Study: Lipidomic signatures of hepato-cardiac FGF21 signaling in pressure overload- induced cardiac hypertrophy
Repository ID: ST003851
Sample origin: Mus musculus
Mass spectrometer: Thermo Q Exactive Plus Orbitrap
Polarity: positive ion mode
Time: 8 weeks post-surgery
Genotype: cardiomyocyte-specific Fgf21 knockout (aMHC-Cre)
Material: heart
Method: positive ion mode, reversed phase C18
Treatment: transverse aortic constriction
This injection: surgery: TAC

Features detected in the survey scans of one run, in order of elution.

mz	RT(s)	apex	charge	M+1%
209.1844	875	1.1e6	-	-
280.2383	875	9.4e5	-	-
285.3345	875	8.7e5	-	-
228.1498	875	8.7e5	-	-
211.1556	875	8.4e5	-	-
293.2448	875	8.2e5	-	-
340.3939	877	1.1e6	-	-
193.1451	877	9.9e5	-	-
161.1157	877	9.2e5	-	-
236.1398	877	8.1e5	-	-
249.1792	877	7.4e5	-	-
308.1970	877	7.2e5	-	-
193.1612	879	6.2e5	-	-
283.2381	881	8.5e5	-	-
163.0869	881	6.0e5	-	-
269.1762	888	7.7e5	-	-
335.2443	892	6.6e5	-	-
208.1699	892	6.5e5	-	-
321.2538	892	6.4e5	-	-
275.1756	893	7.3e5	-	-
173.1077	893	7.3e5	-	-
307.2493	895	6.3e5	-	-
279.1817	895	6.2e5	-	-
313.2123	897	5.9e5	-	-
152.1436	899	6.5e5	-	-
154.1422	901	7.5e5	-	-
262.2028	906	7.3e5	-	-
185.2015	906	6.1e5	-	-
284.2122	908	6.7e5	-	-
304.2021	910	8.7e5	-	-
170.1372	910	6.8e5	-	-
793.5728	911	7.5e5	-	-
255.1816	911	6.8e5	-	-
224.1870	915	7.3e5	-	-
193.0975	917	6.5e5	-	-
178.0865	919	7.0e5	-	-
236.2122	922	8.0e5	-	-
307.2129	922	7.8e5	-	-
213.1681	922	7.5e5	-	-
317.2451	924	9.3e5	-	-
275.1867	924	8.4e5	-	-
262.1551	924	8.1e5	-	-
216.1346	924	7.0e5	-	-
310.2126	924	7.0e5	-	-
924.6482	924	6.9e5	-	-
197.2016	926	7.2e5	-	-
321.2538	926	6.8e5	-	-
228.1345	928	7.5e5	-	-
284.2123	933	6.3e5	-	-
254.1500	938	1.1e6	-	-
617.4675	938	1.1e6	-	-
800.7256	938	1.0e6	-	-
269.1973	938	9.8e5	-	-
265.1660	938	8.0e5	-	-
152.1266	938	7.7e5	-	-
173.1077	938	7.6e5	-	-
193.0975	938	7.0e5	-	-
340.3939	940	9.4e5	-	-
266.1977	940	8.9e5	-	-
237.1236	940	8.9e5	-	-
243.1858	940	8.9e5	-	-
238.1995	940	8.4e5	-	-
276.2264	940	7.7e5	-	-
223.1554	940	7.6e5	-	-
252.1789	940	7.4e5	-	-
310.2239	940	7.4e5	-	-
224.1870	942	7.7e5	-	-
212.1477	945	8.2e5	-	-
284.2123	952	7.0e5	-	-
198.1241	952	6.4e5	-	-
228.1498	954	9.3e5	-	-
308.1969	954	7.3e5	-	-
285.3346	956	1.1e6	-	-
880.6220	956	1.1e6	-	-
396.3324	956	1.1e6	-	-
262.1551	956	8.8e5	-	-
924.6482	956	8.4e5	-	-
529.4150	956	8.3e5	-	-
187.1233	956	7.3e5	-	-
268.2383	956	7.2e5	-	-
221.2015	956	7.1e5	-	-
157.1701	958	7.9e5	-	-
256.1657	958	6.2e5	-	-
236.2122	963	8.1e5	-	-
702.6235	963	7.2e5	-	-
272.1971	967	6.2e5	-	-
298.2127	968	7.5e5	-	-
284.2526	968	7.4e5	-	-
255.1816	968	7.0e5	-	-
197.2016	970	7.0e5	-	-
159.1130	970	5.9e5	-	-
272.2122	972	6.7e5	-	-
163.0869	974	7.7e5	-	-
223.1555	976	7.3e5	-	-
188.1648	976	7.2e5	-	-
256.1657	976	7.0e5	-	-
307.2380	977	6.1e5	-	-
157.0974	979	6.7e5	-	-
270.1966	983	6.6e5	-	-
197.2015	984	8.0e5	-	-
265.1660	984	6.7e5	-	-
308.1969	984	6.5e5	-	-
272.1971	986	6.8e5	-	-
197.1845	986	6.6e5	-	-
305.2450	990	6.9e5	-	-
270.1814	990	6.9e5	-	-
296.2446	990	6.5e5	-	-
183.1574	990	6.2e5	-	-
529.4149	990	5.8e5	-	-
305.2224	992	6.6e5	-	-
279.1816	993	7.2e5	-	-
313.2122	993	6.8e5	-	-
298.2126	993	5.8e5	-	-
236.1950	999	6.8e5	-	-
210.1239	999	5.8e5	-	-
185.2014	1001	6.2e5	-	-
242.1500	1002	7.9e5	-	-
214.1189	1006	6.8e5	-	-
189.1318	1008	7.3e5	-	-
189.1026	1008	6.1e5	-	-
296.2446	1008	5.7e5	-	-
151.1121	1008	5.6e5	-	-
178.1077	1011	8.8e5	-	-
238.1994	1017	6.5e5	-	-
197.1845	1017	6.2e5	-	-
266.1976	1020	7.8e5	-	-
223.1555	1020	7.4e5	-	-
152.1436	1020	7.4e5	-	-
340.3940	1020	6.7e5	-	-
272.1758	1020	6.5e5	-	-
293.2457	1020	6.2e5	-	-
529.3681	1020	5.8e5	-	-
214.1188	1022	6.8e5	-	-
163.1080	1022	6.5e5	-	-
202.1077	1022	6.1e5	-	-
280.2212	1024	7.1e5	-	-
211.1556	1024	6.5e5	-	-
269.1973	1025	7.5e5	-	-
396.3324	1025	6.8e5	-	-
263.1948	1025	6.5e5	-	-
224.1838	1027	1.0e6	-	-
348.2953	1031	7.7e5	-	-
285.3345	1031	7.6e5	-	-
159.1130	1033	6.5e5	-	-
268.2384	1034	7.4e5	-	-
155.1546	1036	8.1e5	-	-
305.2450	1036	7.5e5	-	-
256.1657	1036	7.2e5	-	-
197.1845	1036	7.1e5	-	-
308.1970	1036	6.9e5	-	-
280.2213	1038	6.2e5	-	-
183.1574	1041	6.3e5	-	-
188.1648	1043	7.3e5	-	-
296.2445	1043	6.7e5	-	-
924.6483	1045	6.2e5	-	-
178.1592	1047	9.4e5	-	-
157.0974	1049	6.4e5	-	-
284.2123	1050	7.6e5	-	-
285.2175	1052	6.4e5	-	-
330.2653	1054	6.1e5	-	-
163.0869	1057	8.5e5	-	-
313.2122	1057	7.8e5	-	-
228.1345	1057	7.7e5	-	-
236.1950	1057	7.4e5	-	-
193.1613	1057	6.6e5	-	-
270.1966	1057	6.3e5	-	-
157.1700	1061	7.8e5	-	-
793.5726	1063	6.4e5	-	-
158.1371	1063	6.3e5	-	-
297.2289	1065	7.7e5	-	-
280.2212	1065	6.3e5	-	-
178.0865	1066	8.5e5	-	-
152.1436	1066	7.6e5	-	-
307.2379	1066	5.9e5	-	-
202.1804	1068	6.6e5	-	-
183.1574	1070	7.3e5	-	-
238.2026	1070	6.2e5	-	-
168.1215	1072	7.7e5	-	-
197.1845	1072	6.7e5	-	-
163.0869	1073	8.5e5	-	-
323.2331	1073	6.6e5	-	-
224.1838	1079	1.1e6	-	-
299.1966	1079	7.0e5	-	-
214.1189	1081	7.8e5	-	-
222.1496	1086	1.1e6	-	-
159.1130	1086	6.9e5	-	-
236.1398	1088	8.3e5	-	-
308.1969	1093	7.8e5	-	-
558.4030	1093	7.5e5	-	-
189.1026	1093	7.5e5	-	-
263.1392	1095	7.2e5	-	-
178.0865	1095	6.9e5	-	-
315.2545	1096	6.3e5	-	-
213.1681	1100	9.4e5	-	-
280.2382	1100	7.0e5	-	-
280.2213	1102	8.8e5	-	-
254.1500	1102	6.8e5	-	-
793.5729	1105	7.9e5	-	-
571.4149	1107	1.1e6	-	-
245.1943	1107	9.5e5	-	-
